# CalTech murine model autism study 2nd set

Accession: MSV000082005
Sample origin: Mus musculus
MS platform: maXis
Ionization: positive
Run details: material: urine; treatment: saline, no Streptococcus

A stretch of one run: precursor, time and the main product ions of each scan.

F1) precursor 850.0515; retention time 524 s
{"x": [850.050,810.011,809.000,807.990,807.653,805.061,779.542,748.687,694.326,675.983,656.977,636.998,626.300,619.810,607.818,600.475,573.128,561.025,490.855,388.992,325.192,301.156,299.933,298.860,246.912,221.950,171.012,155.971],
 "height": [579,73,220,999,65,50,47,56,56,131,43,52,47,41,60,56,49,45,52,50,49,49,63,56,54,73,45,58]}

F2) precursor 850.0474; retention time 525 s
{"x": [850.049,847.318,817.641,809.969,808.999,807.998,807.836,693.994,675.986,675.930,559.025,555.626,544.969,543.957,476.708,391.935,340.934,259.107,175.988],
 "height": [263,32,42,36,221,999,38,39,135,52,32,31,31,42,33,31,33,83,40]}

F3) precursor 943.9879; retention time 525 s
{"x": [943.993,901.995,878.360,856.293,845.966,842.404,835.280,810.821,752.757,749.531,703.656,690.712,651.786,650.699,612.794,596.272,586.696,559.798,511.784,469.322,441.214,427.242,353.305,283.177,266.104,244.134,236.143,130.061],
 "height": [999,84,80,132,80,104,96,76,80,96,136,92,104,80,76,100,72,72,72,80,76,128,92,80,88,192,104,108]}

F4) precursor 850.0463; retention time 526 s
{"x": [850.048,827.902,810.007,809.004,807.999,761.507,746.698,694.003,675.981,655.978,583.928,571.963,563.967,543.950,543.763,526.708,523.964,451.957,410.029,391.932,304.928,299.929,245.941,115.081],
 "height": [286,33,51,282,999,54,42,54,106,58,31,47,62,31,35,33,37,44,37,35,32,76,53,65]}

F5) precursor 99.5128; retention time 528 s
{"x": [98.008,97.010,96.010,95.995,88.005,87.005],
 "height": [69,999,414,93,479,589]}

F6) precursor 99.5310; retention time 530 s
{"x": [97.985,97.010,96.009,89.000,88.022,88.004,79.002],
 "height": [76,999,174,102,110,106,313]}

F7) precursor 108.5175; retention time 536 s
{"x": [106.017,100.012,98.118,98.011,97.023,97.003,86.995,86.006,85.992],
 "height": [690,547,476,619,999,738,571,428,833]}

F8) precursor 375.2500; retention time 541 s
{"x": [375.250,373.277,373.190,354.819,351.892,349.748,343.345,340.876,331.938,327.365,316.873,294.842,288.925,269.213,257.850,250.875,249.112,238.900,200.871,194.097,181.871,149.061],
 "height": [999,25,48,53,58,74,37,55,46,58,48,55,39,51,32,60,51,53,55,97,58,46]}

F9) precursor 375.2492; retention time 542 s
{"x": [375.253,362.920,351.889,351.129,349.916,348.839,346.677,343.652,329.906,329.117,313.881,311.821,309.869,307.901,299.799,291.942,281.246,278.852,270.937,268.954,264.986,248.103,232.826,224.050,161.133,81.073],
 "height": [999,85,50,59,53,100,88,38,59,64,67,79,70,70,32,56,59,35,67,50,59,47,38,94,73,100]}

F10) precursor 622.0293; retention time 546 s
{"x": [622.028,620.380,619.430,619.367,574.775,545.194,540.008,515.157,454.020,427.314,426.257,420.849,393.001,382.650,351.968,313.946,310.966,301.797,298.934,292.840,290.935,285.946,274.059,270.854,233.196,204.908,122.993,80.946],
 "height": [999,44,98,91,37,42,186,39,41,47,44,39,35,47,37,47,42,42,41,35,39,44,44,35,37,39,47,35]}

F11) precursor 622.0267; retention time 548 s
{"x": [622.029,619.472,619.428,619.372,576.617,568.508,565.181,557.563,552.888,552.730,552.298,542.135,540.036,534.972,488.662,478.994,455.990,438.868,424.690,331.957,314.874,304.868,284.939,272.883,270.918,241.945,226.003,186.959],
 "height": [999,72,45,136,43,45,45,56,54,51,52,43,47,52,68,54,101,54,45,80,49,62,56,60,52,43,51,49]}

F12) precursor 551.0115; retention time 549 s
{"x": [548.084,539.494,537.993,537.501,536.999,534.447,528.003,527.855,526.994,526.493,519.498,511.997,509.780,447.390,424.977,395.482,386.802,380.885,353.865,324.884,312.898,250.889,166.952,133.975,119.956,117.957,115.962,87.044],
 "height": [134,163,401,449,999,177,459,143,167,196,129,158,153,177,196,163,225,134,201,148,139,196,148,268,124,330,268,134]}

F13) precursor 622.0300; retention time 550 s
{"x": [622.031,620.441,620.400,602.017,582.018,575.390,570.864,564.376,556.857,540.007,539.237,531.763,518.744,516.323,477.994,476.001,472.747,470.731,457.511,331.949,317.041,231.926,214.984,176.950,168.006,165.026,125.997,104.921],
 "height": [999,148,164,112,108,96,128,124,124,132,172,92,176,144,100,116,100,108,88,108,108,92,104,88,92,112,136,104]}

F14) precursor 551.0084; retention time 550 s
{"x": [549.495,540.493,539.496,538.489,537.993,537.487,536.990,533.097,531.678,531.021,528.997,528.733,528.197,527.998,527.956,527.489,526.996,526.503,519.688,503.807,500.952,470.832,385.463,379.887,259.868,117.961,115.963,95.011],
 "height": [144,190,737,169,423,241,999,119,140,127,432,165,157,677,123,131,487,131,224,135,169,135,123,119,157,199,190,216]}

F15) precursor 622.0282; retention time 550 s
{"x": [622.030,619.450,605.070,582.786,580.742,560.568,555.439,552.816,539.999,519.012,506.941,465.295,456.992,442.490,422.852,414.969,349.953,320.218,309.954,289.940,287.962,275.166,246.923,234.924,215.128,162.996,145.998,125.972],
 "height": [999,145,91,44,42,40,49,44,74,56,42,47,67,42,44,60,40,63,38,44,67,38,72,54,40,36,53,85]}

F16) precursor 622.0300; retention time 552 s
{"x": [622.030,620.419,619.572,619.418,619.361,600.703,582.844,576.615,573.364,560.048,544.103,543.688,540.002,489.732,461.138,450.766,432.954,415.982,384.687,352.955,351.960,348.259,311.917,302.201,287.949,247.930,247.008,246.918],
 "height": [999,47,54,110,82,47,47,65,58,52,47,52,110,71,54,52,47,76,52,48,56,48,52,52,69,54,80,52]}

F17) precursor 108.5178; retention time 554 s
{"x": [107.017,106.016,100.984,98.951,98.010,97.008,96.010,95.012,90.948,87.006,78.000],
 "height": [189,389,168,273,999,736,442,231,294,662,305]}

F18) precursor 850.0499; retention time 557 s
{"x": [850.042,809.004,807.998,786.991,778.760,732.337,731.608,694.000,675.971,656.010,563.972,543.960,523.952,494.786,482.796,471.969,451.956,449.947,419.713,365.769,328.005,319.944,258.959,246.923,216.096,212.913,194.094,105.040],
 "height": [441,163,999,35,36,51,33,45,109,33,40,65,32,39,39,46,51,35,38,40,46,40,39,33,42,36,33,50]}

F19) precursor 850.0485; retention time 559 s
{"x": [850.047,809.009,808.002,807.896,766.619,695.967,688.681,675.994,675.936,655.954,602.843,583.983,546.635,543.974,471.969,460.963,452.703,391.938,359.943,349.651,328.963,320.919,318.737,297.062,258.970,244.928,134.018,126.982],
 "height": [363,167,999,92,39,41,42,85,39,52,49,41,38,42,39,36,43,87,42,42,36,48,42,36,77,38,39,41]}

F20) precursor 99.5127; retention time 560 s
{"x": [97.996,97.026,97.009,96.990,96.010,88.020,87.995,87.004,80.974],
 "height": [80,215,999,202,178,239,172,607,110]}

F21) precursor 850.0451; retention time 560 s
{"x": [850.057,848.414,809.979,809.142,809.007,807.996,807.770,801.029,796.908,791.039,695.720,675.994,675.913,644.181,617.481,566.778,503.951,348.866,308.956,299.932,245.927,230.928,187.991],
 "height": [322,36,41,35,157,999,66,30,41,38,30,45,34,42,40,38,35,33,37,36,30,50,42]}

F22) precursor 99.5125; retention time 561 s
{"x": [98.007,97.010,96.011,88.005,87.005],
 "height": [88,999,158,310,220]}

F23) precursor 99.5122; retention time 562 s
{"x": [98.006,97.026,97.009,96.010,88.026,88.006,87.006],
 "height": [220,142,999,322,135,227,230]}

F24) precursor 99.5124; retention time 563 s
{"x": [97.010,96.134,96.061,96.010,95.989,88.053,88.005,87.005,84.947],
 "height": [999,51,71,515,153,114,322,102,106]}

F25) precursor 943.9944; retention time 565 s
{"x": [943.989,941.872,940.091,882.822,841.511,839.625,812.464,788.963,781.496,772.619,678.055,670.204,610.862,546.227,519.669,482.680,462.722,460.864,458.803,458.751,456.823,443.706,425.712,330.887,319.039,217.121,132.982,83.021],
 "height": [999,112,83,75,83,92,100,75,108,75,83,79,104,79,96,71,100,92,92,71,133,87,125,71,75,87,92,96]}

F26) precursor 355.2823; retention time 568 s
{"x": [355.281,353.274,353.121,352.831,349.311,348.972,348.897,344.784,334.167,334.090,333.273,332.304,331.302,327.914,289.791,274.138,230.811,230.136,173.002,169.190,147.097,144.991,133.984,125.134,117.072,107.054,95.085,95.018],
 "height": [999,88,72,76,84,84,127,135,80,76,88,72,390,107,103,123,80,131,139,80,143,111,88,92,183,119,107,103]}

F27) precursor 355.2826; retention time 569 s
{"x": [355.281,352.914,352.788,351.836,349.317,338.415,338.333,332.306,332.083,331.833,331.308,315.164,313.297,311.173,310.903,295.841,236.879,235.110,212.922,188.066,171.010,156.995,147.082,135.082,135.002,120.967,115.968,77.005],
 "height": [999,95,60,70,200,99,64,73,54,67,121,73,165,80,73,57,60,76,73,80,83,60,67,67,64,70,140,130]}

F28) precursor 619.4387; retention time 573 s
{"x": [619.438,588.184,587.079,578.965,576.503,574.984,573.950,573.700,560.710,539.999,463.935,453.787,404.776,375.103,373.963,348.980,347.301,337.239,331.945,329.951,314.917,270.980,247.929,245.939,242.282,226.025,186.962,182.894],
 "height": [999,81,64,60,69,62,69,72,60,112,67,69,67,72,62,60,86,72,126,69,76,57,57,62,60,60,57,57]}

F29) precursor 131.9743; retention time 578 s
{"x": [125.973,120.024,120.005,118.033,118.018,115.962,113.964,112.944,112.020,111.121,111.024,110.015,109.014,100.014,97.009,88.006],
 "height": [309,772,218,227,291,672,409,263,263,218,854,272,527,209,999,118]}

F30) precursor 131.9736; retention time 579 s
{"x": [131.971,120.971,120.025,117.968,115.961,113.964,112.016,111.022,109.021,106.017,100.015,97.010,88.004,86.094],
 "height": [328,508,377,328,508,917,426,622,835,590,999,819,475,557]}

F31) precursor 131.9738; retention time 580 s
{"x": [131.975,121.024,120.020,119.012,116.904,113.958,111.021,109.008,98.006,97.007,76.935],
 "height": [175,197,248,226,117,124,999,233,314,241,153]}

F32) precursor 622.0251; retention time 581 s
{"x": [622.032,620.446,619.690,619.456,619.369,599.444,587.949,579.958,579.805,568.727,565.357,558.020,557.964,554.739,553.084,542.692,539.999,529.746,428.763,426.730,413.929,412.771,321.174,289.948,274.977,247.930,229.078,225.923],
 "height": [999,68,68,113,86,68,65,74,65,74,92,92,170,80,143,92,89,65,116,68,95,74,65,119,65,74,74,98]}

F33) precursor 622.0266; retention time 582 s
{"x": [622.029,620.456,619.443,619.377,579.080,574.340,563.942,559.358,558.018,556.855,548.667,539.904,536.619,517.296,477.787,424.257,414.870,374.144,344.245,307.892,252.941,245.936,227.917,222.132,205.006,202.875,184.878,168.075],
 "height": [999,50,153,84,59,62,59,57,96,57,75,52,55,62,78,68,50,48,100,48,71,52,48,57,52,52,50,50]}

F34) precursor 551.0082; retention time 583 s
{"x": [548.376,539.993,539.503,538.500,537.992,537.502,537.005,528.996,528.957,528.484,527.998,527.931,527.491,526.986,526.494,496.960,482.851,467.315,453.943,431.272,374.827,229.922,228.916,162.908,133.980,117.959,115.965,96.007],
 "height": [130,165,440,168,467,203,999,374,113,264,536,124,148,460,148,110,117,117,120,113,127,158,113,120,192,223,271,117]}

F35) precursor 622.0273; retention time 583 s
{"x": [622.024,619.430,619.373,579.457,574.576,565.809,560.995,557.591,540.997,539.998,493.994,477.987,442.333,420.704,418.847,393.976,392.032,391.985,349.984,336.941,311.946,303.849,270.988,270.906,263.952,246.935,243.119,232.911],
 "height": [999,103,120,70,85,85,78,83,85,75,80,93,63,65,68,60,63,73,113,68,113,58,80,58,75,100,65,63]}

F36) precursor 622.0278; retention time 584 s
{"x": [622.027,620.444,619.459,619.369,577.735,576.586,573.351,570.279,565.724,558.006,551.208,540.009,478.304,411.909,393.977,392.029,372.949,312.964,311.952,309.965,302.806,289.944,274.788,267.939,254.928,237.020,227.960,82.945],
 "height": [999,87,73,175,79,67,99,84,122,125,96,84,82,84,76,84,73,90,73,79,70,76,96,67,67,82,64,90]}

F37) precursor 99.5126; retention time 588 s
{"x": [98.010,97.029,97.009,96.007,89.002,88.025,88.003,87.005,79.001,74.937],
 "height": [376,256,743,999,273,307,897,615,265,239]}

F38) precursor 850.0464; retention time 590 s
{"x": [850.046,846.569,809.002,807.999,807.902,807.153,765.652,695.976,675.994,658.128,655.981,564.960,543.973,533.974,524.934,459.665,452.658,451.950,440.013,431.949,429.947,271.716,263.944,246.923,245.936,236.961,214.966,175.985],
 "height": [389,52,216,999,52,35,34,48,39,43,45,36,34,37,39,36,32,93,47,53,41,36,37,36,49,34,43,47]}

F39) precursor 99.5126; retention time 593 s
{"x": [98.008,97.010,96.010,90.949,88.891,88.003,87.003,79.000,78.000],
 "height": [215,999,639,58,36,248,103,109,100]}

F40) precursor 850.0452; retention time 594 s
{"x": [850.050,808.990,808.000,806.453,774.980,675.977,655.967,576.609,543.951,488.447,486.662,482.854,359.947,245.942,87.045],
 "height": [291,183,999,34,32,76,84,31,94,37,34,34,37,42,33]}

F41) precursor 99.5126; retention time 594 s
{"x": [98.004,97.009,96.987,96.010,88.023,88.004,87.004,84.004],
 "height": [85,999,104,216,67,258,261,83]}

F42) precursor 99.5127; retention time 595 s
{"x": [98.006,97.011,96.009,91.108,88.023,88.004,87.003,74.939],
 "height": [246,999,663,109,156,521,578,95]}

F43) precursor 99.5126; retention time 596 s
{"x": [97.100,97.008,96.010,94.943,88.006,87.004,76.927],
 "height": [73,999,167,56,220,141,41]}

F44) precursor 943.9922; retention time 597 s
{"x": [943.990,936.709,920.041,899.381,861.434,844.449,833.618,791.700,790.641,758.046,749.620,734.836,715.344,689.549,684.292,660.737,645.634,605.669,595.572,594.657,469.695,456.059,431.707,412.975,341.306,305.243,290.872,190.905],
 "height": [999,118,86,95,81,81,104,113,77,90,118,77,95,108,118,86,90,86,95,81,77,81,145,81,113,108,154,199]}

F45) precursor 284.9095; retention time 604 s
{"x": [283.291,279.913,265.216,263.898,262.150,261.933,261.893,255.890,253.909,252.913,251.916,249.905,245.886,243.877,243.234,238.878,237.865,233.905,231.905,228.897,227.875,215.887,214.897,210.883,208.883,192.883,152.128,133.977],
 "height": [119,305,119,300,106,106,999,97,150,102,305,150,97,97,146,137,141,208,124,420,115,221,146,106,190,110,124,106]}

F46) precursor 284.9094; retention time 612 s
{"x": [281.897,280.932,280.895,279.908,279.853,272.915,267.267,265.256,263.892,262.895,261.894,259.897,258.877,246.903,244.897,235.924,213.886,210.886,206.875,202.856,190.871,174.962,170.875,169.126,125.101,118.968,117.939,81.068],
 "height": [112,140,144,428,112,108,351,117,230,342,999,126,153,99,122,126,122,112,99,126,99,108,135,140,90,99,90,144]}

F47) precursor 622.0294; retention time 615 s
{"x": [622.026,620.391,619.374,618.662,602.774,591.794,578.876,557.625,545.634,544.667,540.015,456.916,456.118,424.828,424.739,391.983,385.762,371.965,332.943,330.995,291.940,287.943,287.925,285.948,277.834,250.909,245.915,187.034],
 "height": [999,75,150,78,126,69,72,90,66,69,75,111,81,96,81,105,69,69,72,78,72,108,93,72,78,87,69,66]}

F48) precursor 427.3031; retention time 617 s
{"x": [427.300,425.365,425.289,425.210,422.012,401.824,381.822,378.830,369.824,368.824,362.775,329.033,318.243,309.821,306.886,306.762,303.158,281.783,280.786,274.970,269.917,263.889,251.897,251.783,242.108,235.911,230.889,208.877],
 "height": [999,42,66,53,45,105,61,45,61,87,58,63,50,45,53,47,47,53,90,47,53,45,50,61,76,74,47,55]}

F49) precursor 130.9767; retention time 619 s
{"x": [126.986,119.009,115.961,112.046,111.022,109.017,106.077,106.009,100.013,97.009,88.006,86.097],
 "height": [437,562,229,583,791,791,500,541,541,999,562,437]}

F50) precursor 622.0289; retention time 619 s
{"x": [622.034,619.394,598.998,578.612,567.205,548.291,540.003,537.243,528.747,526.790,501.769,478.005,475.998,457.984,445.977,434.960,426.246,421.742,417.216,376.942,373.963,321.785,311.940,287.956,245.938,212.919,197.039,80.948],
 "height": [999,257,65,63,54,50,141,54,48,50,50,76,46,48,61,46,50,70,67,70,52,94,54,104,115,52,54,109]}

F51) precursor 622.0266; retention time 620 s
{"x": [622.023,620.377,619.928,619.389,597.286,582.674,578.720,566.395,546.226,515.317,478.008,475.988,469.143,439.202,393.972,334.817,318.847,311.926,286.857,274.919,268.920,264.927,253.898,250.060,248.939,242.102,150.925,133.135],
 "height": [999,148,104,104,62,80,83,67,88,60,104,88,65,62,109,88,60,65,60,80,65,65,73,65,67,67,62,86]}
